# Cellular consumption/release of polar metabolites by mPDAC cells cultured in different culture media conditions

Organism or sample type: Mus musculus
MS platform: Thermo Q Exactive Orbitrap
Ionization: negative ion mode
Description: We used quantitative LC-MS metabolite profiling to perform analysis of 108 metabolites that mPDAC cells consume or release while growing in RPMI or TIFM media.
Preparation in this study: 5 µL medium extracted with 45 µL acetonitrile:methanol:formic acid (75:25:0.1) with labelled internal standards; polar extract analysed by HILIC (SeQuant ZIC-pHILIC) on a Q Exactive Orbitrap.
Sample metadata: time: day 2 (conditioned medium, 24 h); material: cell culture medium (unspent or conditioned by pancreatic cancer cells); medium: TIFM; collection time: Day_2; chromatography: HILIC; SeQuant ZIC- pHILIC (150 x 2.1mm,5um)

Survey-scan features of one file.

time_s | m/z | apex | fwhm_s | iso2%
745 | 677.098 | 3.3e4 | 12 | -
745 | 120.973 | 2.7e4 | 56 | -
747 | 315.105 | 1.2e5 | 12 | -
747 | 243.049 | 5.7e4 | 12 | -
747 | 655.116 | 5.3e4 | 15 | -
747 | 91.041 | 2.8e4 | 51 | -
747 | 184.038 | 2.0e4 | 16 | -
747 | 288.013 | 2.0e4 | 10 | -
748 | 631.219 | 2.4e5 | 13 | -
748 | 633.134 | 1.2e5 | 16 | -
748 | 285.124 | 6.6e4 | 15 | -
748 | 633.216 | 3.1e4 | 11 | -
748 | 203.058 | 2.6e4 | 11 | -
748 | 653.200 | 2.5e4 | 17 | -
748 | 709.129 | 2.1e4 | 11 | -
748 | 159.548 | 2.1e4 | 29 | -
749 | 353.152 | 7.7e4 | 15 | -
749 | 313.934 | 4.0e4 | 29 | -
749 | 256.993 | 3.9e4 | 16 | -
749 | 94.986 | 2.1e4 | 15 | -
749 | 299.112 | 2.0e4 | 7 | -
750 | 292.894 | 7.6e4 | 29 | -
750 | 264.962 | 4.6e4 | 11 | -
750 | 335.905 | 2.9e4 | 18 | -
751 | 227.080 | 2.0e5 | 12 | -
751 | 262.955 | 1.3e5 | 12 | -
751 | 288.952 | 8.3e4 | 12 | -
751 | 370.872 | 8.3e4 | 28 | -
751 | 90.996 | 6.4e4 | 16 | -
751 | 253.079 | 2.5e4 | 13 | -
751 | 290.959 | 2.3e4 | 12 | -
751 | 212.981 | 2.1e4 | 6 | -
753 | 352.113 | 1.1e5 | 12 | -
753 | 94.994 | 5.4e4 | 7 | -
753 | 340.933 | 4.6e4 | 15 | -
753 | 272.073 | 3.8e4 | 29 | -
753 | 312.902 | 3.3e4 | 19 | -
753 | 273.885 | 2.9e4 | 22 | -
753 | 423.930 | 2.3e4 | 21 | -
753 | 427.893 | 2.1e4 | 7 | -
754 | 88.989 | 2.0e5 | 15 | -
754 | 174.956 | 1.9e5 | 34 | -
754 | 96.961 | 1.9e5 | 6 | -
754 | 136.045 | 1.3e5 | 8 | -
754 | 270.105 | 1.2e5 | 11 | -
754 | 233.926 | 5.6e4 | 33 | -
754 | 492.189 | 3.8e4 | 8 | -
754 | 330.864 | 3.7e4 | 36 | -
754 | 189.042 | 3.2e4 | 16 | -
754 | 374.955 | 2.3e4 | 7 | -
755 | 235.956 | 1.5e5 | 32 | -
755 | 200.988 | 7.7e4 | 39 | -
755 | 255.086 | 7.2e4 | 7 | -
755 | 122.969 | 5.6e4 | 17 | -
755 | 247.059 | 5.0e4 | 9 | -
755 | 210.974 | 4.4e4 | 13 | -
755 | 228.934 | 3.3e4 | 33 | -
755 | 637.949 | 3.2e4 | 7 | -
755 | 366.930 | 3.0e4 | 12 | -
756 | 406.906 | 9.7e4 | 17 | -
756 | 216.983 | 8.9e4 | 7 | -
756 | 85.030 | 7.4e4 | 6 | -
756 | 94.979 | 5.8e4 | 7 | -
756 | 188.941 | 5.7e4 | 36 | -
756 | 484.884 | 4.1e4 | 33 | -
756 | 298.916 | 3.5e4 | 44 | -
757 | 348.905 | 1.1e5 | 7 | -
757 | 272.924 | 7.1e4 | 7 | -
757 | 271.927 | 6.4e4 | 7 | -
757 | 252.917 | 5.7e4 | 12 | -
757 | 115.004 | 4.4e4 | 17 | -
759 | 174.939 | 1.3e5 | 10 | -
759 | 159.494 | 5.5e4 | 5 | -
759 | 442.966 | 3.2e4 | 4 | -
759 | 242.963 | 3.2e4 | 44 | -
759 | 113.025 | 2.0e4 | 7 | -
760 | 158.936 | 4.5e4 | 11 | -
760 | 244.967 | 4.0e4 | 24 | -
760 | 164.985 | 3.7e4 | 73 | -
760 | 523.381 | 3.6e4 | 5 | -
761 | 190.999 | 1.7e5 | 5 | -
761 | 138.972 | 1.1e5 | 18 | -
761 | 449.955 | 5.4e4 | 12 | -
761 | 137.026 | 2.2e4 | 17 | -
762 | 295.998 | 1.8e5 | 18 | -
762 | 216.911 | 1.7e5 | 10 | -
762 | 118.943 | 1.1e5 | 11 | -
763 | 301.016 | 1.0e5 | 14 | -
763 | 378.994 | 8.2e4 | 14 | -
763 | 98.957 | 5.7e4 | 16 | -
763 | 294.404 | 3.8e4 | 17 | -
765 | 76.971 | 2.3e5 | 26 | -
765 | 450.952 | 1.9e5 | 13 | -
765 | 134.037 | 1.1e5 | 14 | -
765 | 94.978 | 7.5e4 | 14 | -
765 | 196.925 | 7.3e4 | 7 | -
765 | 334.982 | 5.9e4 | 7 | -
765 | 85.251 | 5.0e4 | 16 | -
765 | 586.764 | 4.5e4 | 19 | -
765 | 250.852 | 4.5e4 | 17 | -
765 | 146.693 | 3.0e4 | 22 | -
765 | 103.899 | 2.7e4 | 16 | -
765 | 88.766 | 2.7e4 | 10 | -
765 | 105.986 | 2.6e4 | 16 | -
765 | 86.409 | 2.3e4 | 7 | -
766 | 191.004 | 1.8e5 | 18 | -
766 | 637.969 | 1.0e5 | 12 | -
766 | 159.433 | 6.8e4 | 16 | -
766 | 297.000 | 6.2e4 | 11 | -
766 | 104.004 | 5.3e4 | 22 | -
766 | 523.386 | 5.2e4 | 7 | -
766 | 224.248 | 5.0e4 | 5 | -
766 | 91.031 | 4.4e4 | 13 | -
766 | 149.316 | 4.3e4 | 22 | -
766 | 312.355 | 4.2e4 | 23 | -
766 | 136.086 | 3.8e4 | 22 | -
766 | 119.313 | 3.8e4 | 18 | -
766 | 104.414 | 3.6e4 | 19 | -
766 | 586.755 | 3.5e4 | 11 | -
766 | 84.011 | 3.5e4 | 6 | -
766 | 88.799 | 3.3e4 | 17 | -
767 | 383.050 | 2.2e5 | 8 | -
767 | 147.031 | 1.9e5 | 17 | -
767 | 310.971 | 1.1e5 | 8 | -
767 | 159.495 | 1.0e5 | 7 | -
767 | 296.993 | 9.5e4 | 17 | -
767 | 553.758 | 8.1e4 | 8 | -
767 | 334.990 | 6.8e4 | 7 | -
767 | 256.743 | 6.0e4 | 19 | -
767 | 197.527 | 4.9e4 | 18 | -
767 | 245.159 | 4.6e4 | 19 | -
767 | 329.091 | 4.6e4 | 7 | -
767 | 350.365 | 4.6e4 | 25 | -
767 | 121.884 | 4.3e4 | 17 | -
767 | 92.470 | 4.0e4 | 23 | -
767 | 115.603 | 3.9e4 | 19 | -
767 | 411.497 | 3.8e4 | 17 | -
767 | 150.204 | 3.6e4 | 12 | -
767 | 107.594 | 3.5e4 | 22 | -
767 | 96.133 | 3.5e4 | 18 | -
767 | 94.774 | 3.4e4 | 24 | -
767 | 79.106 | 3.1e4 | 22 | -
767 | 117.436 | 3.1e4 | 19 | -
767 | 81.197 | 3.1e4 | 19 | -
768 | 196.038 | 2.2e5 | 18 | -
768 | 637.953 | 1.0e5 | 11 | -
768 | 753.668 | 7.9e4 | 15 | -
768 | 159.551 | 6.7e4 | 11 | -
768 | 523.369 | 6.0e4 | 16 | -
768 | 451.952 | 5.7e4 | 14 | -
768 | 469.735 | 5.6e4 | 13 | -
768 | 662.389 | 5.5e4 | 14 | -
768 | 105.937 | 5.0e4 | 72 | -
768 | 216.296 | 4.8e4 | 13 | -
768 | 188.417 | 4.3e4 | 20 | -
768 | 74.994 | 4.2e4 | 25 | -
768 | 97.521 | 4.1e4 | 17 | -
768 | 92.471 | 3.7e4 | 19 | -
768 | 128.692 | 3.6e4 | 19 | -
768 | 137.992 | 3.4e4 | 34 | -
768 | 99.418 | 3.3e4 | 14 | -
768 | 158.589 | 3.1e4 | 20 | -
768 | 90.446 | 3.0e4 | 23 | -
768 | 70.628 | 2.7e4 | 25 | -
769 | 213.003 | 2.0e5 | 17 | -
769 | 212.991 | 1.8e5 | 13 | -
769 | 217.018 | 1.6e5 | 19 | -
769 | 116.026 | 1.3e5 | 15 | -
769 | 159.491 | 1.2e5 | 10 | -
769 | 231.001 | 1.2e5 | 13 | -
769 | 865.172 | 8.5e4 | 14 | -
769 | 294.400 | 5.2e4 | 10 | -
769 | 232.615 | 5.1e4 | 11 | -
769 | 384.524 | 5.0e4 | 20 | -
769 | 159.553 | 5.0e4 | 15 | -
769 | 168.752 | 4.7e4 | 18 | -
769 | 162.539 | 4.5e4 | 17 | -
769 | 301.903 | 4.5e4 | 18 | -
769 | 184.704 | 4.3e4 | 20 | -
769 | 271.321 | 4.2e4 | 22 | -
769 | 89.206 | 4.0e4 | 17 | -
769 | 506.354 | 3.8e4 | 14 | -
769 | 82.637 | 3.8e4 | 17 | -
769 | 135.032 | 3.5e4 | 17 | -
769 | 152.924 | 3.2e4 | 22 | -
769 | 119.947 | 3.0e4 | 11 | -
769 | 74.233 | 2.9e4 | 12 | -
769 | 90.031 | 2.4e4 | 26 | -
771 | 191.048 | 2.3e5 | 20 | -
771 | 191.007 | 2.2e5 | 14 | -
771 | 199.046 | 9.1e4 | 17 | -
771 | 405.032 | 7.7e4 | 11 | -
771 | 350.358 | 6.8e4 | 16 | -
771 | 94.994 | 6.6e4 | 7 | -
771 | 662.402 | 6.5e4 | 23 | -
771 | 250.988 | 6.3e4 | 17 | -
771 | 80.966 | 4.6e4 | 50 | -
771 | 155.000 | 4.4e4 | 18 | -
771 | 113.056 | 4.2e4 | 15 | -
771 | 360.120 | 4.1e4 | 17 | -
771 | 144.137 | 4.1e4 | 18 | -
771 | 93.007 | 3.4e4 | 17 | -
771 | 74.217 | 3.4e4 | 17 | -
771 | 109.239 | 3.1e4 | 20 | -
771 | 85.128 | 2.7e4 | 10 | -
771 | 131.000 | 2.5e4 | 8 | -
772 | 191.038 | 1.8e5 | 14 | -
772 | 190.987 | 1.5e5 | 16 | -
772 | 191.052 | 1.3e5 | 18 | -
772 | 191.053 | 1.2e5 | 8 | -
772 | 553.715 | 6.4e4 | 7 | -
772 | 264.923 | 5.5e4 | 18 | -
772 | 85.198 | 5.2e4 | 17 | -
772 | 167.021 | 4.4e4 | 11 | -
772 | 137.978 | 4.0e4 | 10 | -
772 | 131.036 | 3.4e4 | 29 | -
772 | 97.989 | 3.0e4 | 19 | -
772 | 86.021 | 2.9e4 | 13 | -
772 | 73.602 | 2.7e4 | 11 | -
772 | 74.219 | 2.7e4 | 10 | -
773 | 191.069 | 5.7e4 | 7 | -
773 | 188.422 | 4.9e4 | 7 | -
773 | 159.435 | 4.5e4 | 15 | -
773 | 310.981 | 3.9e4 | 15 | -
773 | 109.794 | 3.2e4 | 22 | -
773 | 165.602 | 3.2e4 | 19 | -
773 | 166.975 | 2.8e4 | 12 | -
773 | 71.795 | 2.4e4 | 8 | -
774 | 191.041 | 1.7e5 | 17 | -
774 | 190.950 | 6.7e4 | 8 | -
774 | 115.004 | 5.6e4 | 19 | -
774 | 108.137 | 3.2e4 | 19 | -
774 | 130.847 | 2.8e4 | 8 | -
775 | 76.971 | 1.9e5 | 5 | -
775 | 138.989 | 1.2e5 | 100 | -
775 | 211.057 | 6.1e4 | 14 | -
775 | 85.183 | 2.3e4 | 8 | -
775 | 98.793 | 2.1e4 | 6 | -
777 | 190.984 | 1.0e5 | 13 | -
777 | 423.933 | 7.3e4 | 15 | -
777 | 94.971 | 2.5e4 | 23 | -
778 | 191.058 | 1.3e5 | 19 | -
778 | 234.986 | 5.5e4 | 15 | -
778 | 250.850 | 3.3e4 | 7 | -
778 | 668.112 | 3.1e4 | 6 | -
778 | 115.978 | 2.5e4 | 10 | -
778 | 124.003 | 2.2e4 | 35 | -
778 | 138.033 | 2.1e4 | 13 | -
779 | 216.983 | 2.9e4 | 12 | -
780 | 215.067 | 2.5e4 | 14 | -
780 | 241.967 | 2.0e4 | 36 | -
781 | 172.972 | 5.3e4 | 35 | -
781 | 137.992 | 3.1e4 | 8 | -
781 | 865.186 | 3.1e4 | 11 | -
781 | 285.156 | 2.6e4 | 14 | -
781 | 275.938 | 2.4e4 | 6 | -
781 | 132.869 | 2.3e4 | 8 | -
781 | 159.550 | 2.3e4 | 18 | -
783 | 76.971 | 2.1e5 | 7 | -
784 | 136.100 | 2.1e5 | 16 | -
784 | 154.064 | 2.7e4 | 25 | -
784 | 227.072 | 2.6e4 | 18 | -
784 | 210.974 | 2.6e4 | 22 | -
784 | 120.013 | 2.3e4 | 12 | -
785 | 305.050 | 1.8e5 | 20 | -
785 | 191.054 | 4.2e4 | 5 | -
785 | 166.995 | 3.3e4 | 25 | -
786 | 136.045 | 7.7e4 | 7 | -
786 | 94.994 | 7.2e4 | 10 | -
786 | 662.407 | 2.3e4 | 11 | -
786 | 383.028 | 2.2e4 | 19 | -
786 | 76.342 | 2.1e4 | 26 | -
787 | 310.067 | 3.8e4 | 14 | -
787 | 334.994 | 2.2e4 | 8 | -
787 | 337.901 | 2.0e4 | 10 | -
789 | 306.050 | 2.2e4 | 19 | -
791 | 523.373 | 2.0e4 | 36 | -
792 | 87.009 | 1.4e5 | 13 | -
792 | 191.040 | 3.8e4 | 16 | -
792 | 423.946 | 3.6e4 | 6 | -
793 | 76.971 | 2.5e5 | 11 | -
793 | 136.045 | 8.9e4 | 36 | -
793 | 85.030 | 6.8e4 | 32 | -
793 | 114.021 | 2.4e4 | 12 | -
795 | 94.994 | 8.4e4 | 10 | -
795 | 436.138 | 6.3e4 | 14 | -
795 | 151.027 | 2.2e4 | 32 | -
796 | 224.918 | 2.9e4 | 56 | -
796 | 262.955 | 2.8e4 | 51 | -
797 | 154.967 | 8.0e4 | 13 | -
797 | 295.999 | 3.8e4 | 25 | -
797 | 668.177 | 2.1e4 | 17 | -
798 | 172.951 | 3.7e4 | 23 | -
798 | 74.025 | 2.2e4 | 38 | -
798 | 103.004 | 2.1e4 | 29 | -
799 | 191.014 | 1.5e5 | 18 | -
799 | 277.966 | 2.9e4 | 67 | -
799 | 637.970 | 2.9e4 | 10 | -
801 | 480.155 | 2.9e4 | 13 | -
801 | 191.052 | 2.5e4 | 10 | -
801 | 158.011 | 2.2e4 | 25 | -
801 | 314.933 | 2.0e4 | 13 | -
802 | 76.971 | 2.6e5 | 8 | -
802 | 450.952 | 3.3e4 | 23 | -
802 | 134.019 | 2.5e4 | 40 | -
802 | 143.036 | 2.5e4 | 104 | -
802 | 334.987 | 2.1e4 | 5 | -
803 | 159.554 | 2.0e4 | 21 | -
804 | 137.988 | 2.0e4 | 12 | -
805 | 468.110 | 2.5e4 | 8 | -
805 | 88.041 | 2.3e4 | 158 | -
805 | 297.975 | 2.1e4 | 77 | -
805 | 135.032 | 2.1e4 | 77 | -
805 | 159.436 | 2.0e4 | 30 | -
807 | 94.990 | 4.6e4 | 6 | -
807 | 553.768 | 2.5e4 | 8 | -
807 | 277.934 | 2.0e4 | 58 | -
808 | 174.949 | 7.7e4 | 57 | -
808 | 252.926 | 5.5e4 | 41 | -
808 | 564.242 | 3.0e4 | 25 | -
809 | 115.005 | 5.5e4 | 45 | -
810 | 172.952 | 4.3e4 | 34 | -
810 | 414.879 | 3.3e4 | 42 | -
812 | 191.014 | 7.7e4 | 23 | -
812 | 288.952 | 2.9e4 | 38 | -
812 | 143.109 | 2.4e4 | 33 | -
812 | 423.935 | 2.0e4 | 7 | -
813 | 89.044 | 3.1e4 | 11 | -
814 | 94.990 | 5.0e4 | 7 | -
814 | 115.922 | 2.6e4 | 18 | -
814 | 88.511 | 2.2e4 | 7 | -
814 | 172.981 | 2.1e4 | 21 | -
814 | 116.036 | 2.0e4 | 32 | -
815 | 423.949 | 2.9e4 | 10 | -
815 | 371.872 | 2.1e4 | 21 | -
816 | 157.125 | 2.3e4 | 88 | -
816 | 408.903 | 2.1e4 | 42 | -
818 | 137.987 | 2.2e4 | 6 | -
818 | 662.403 | 2.0e4 | 11 | -
819 | 172.967 | 3.6e4 | 18 | -
819 | 253.886 | 2.5e4 | 77 | -
819 | 753.659 | 2.2e4 | 22 | -
820 | 94.994 | 1.1e5 | 7 | -
820 | 311.171 | 2.5e4 | 92 | -
821 | 241.059 | 4.9e4 | 11 | -
821 | 88.511 | 2.3e4 | 11 | -
822 | 172.972 | 6.1e4 | 47 | -
822 | 94.973 | 3.5e4 | 9 | -
822 | 158.945 | 3.3e4 | 53 | -
822 | 211.933 | 2.7e4 | 27 | -
822 | 104.004 | 2.6e4 | 18 | -
822 | 102.188 | 2.3e4 | 36 | -
822 | 325.187 | 2.2e4 | 33 | -
822 | 337.901 | 2.1e4 | 39 | -
822 | 190.996 | 2.1e4 | 11 | -
824 | 386.037 | 1.1e5 | 12 | -
824 | 484.884 | 7.7e4 | 29 | -
824 | 330.904 | 2.5e4 | 42 | -
824 | 466.873 | 2.1e4 | 12 | -
825 | 477.086 | 2.4e4 | 38 | -
825 | 137.987 | 2.1e4 | 13 | -
826 | 94.994 | 1.1e5 | 9 | -
826 | 562.862 | 3.6e4 | 16 | -
826 | 423.970 | 2.8e4 | 7 | -
827 | 94.978 | 7.7e4 | 23 | -
827 | 159.491 | 3.5e4 | 7 | -
827 | 200.988 | 3.0e4 | 56 | -
827 | 485.883 | 2.5e4 | 32 | -
827 | 116.960 | 2.2e4 | 22 | -
829 | 135.946 | 8.8e4 | 39 | -
829 | 316.850 | 5.0e4 | 25 | -
829 | 137.942 | 3.2e4 | 36 | -
829 | 131.995 | 3.2e4 | 27 | -
829 | 474.846 | 2.1e4 | 36 | -
830 | 172.967 | 4.6e4 | 21 | -
832 | 318.851 | 6.9e4 | 42 | -
832 | 172.952 | 5.6e4 | 16 | -
832 | 320.853 | 3.1e4 | 18 | -
832 | 637.969 | 3.0e4 | 11 | -
835 | 234.874 | 7.1e4 | 44 | -
835 | 314.850 | 3.6e4 | 25 | -
835 | 91.023 | 2.0e4 | 68 | -
835 | 412.095 | 2.0e4 | 62 | -
835 | 553.725 | 2.0e4 | 7 | -
836 | 237.873 | 9.3e4 | 35 | -
836 | 242.875 | 5.4e4 | 36 | -
836 | 315.851 | 4.5e4 | 32 | -
836 | 312.852 | 4.2e4 | 48 | -
836 | 317.851 | 2.8e4 | 32 | -
836 | 209.069 | 2.7e4 | 34 | -
836 | 467.145 | 2.0e4 | 29 | -
837 | 240.873 | 1.2e5 | 45 | -
837 | 238.872 | 9.3e4 | 41 | -
837 | 115.005 | 4.0e4 | 16 | -
837 | 423.941 | 3.2e4 | 13 | -
838 | 94.994 | 1.1e5 | 10 | -
838 | 172.972 | 6.4e4 | 8 | -
838 | 136.045 | 6.3e4 | 5 | -
838 | 237.952 | 3.5e4 | 19 | -
838 | 157.052 | 2.2e4 | 70 | -
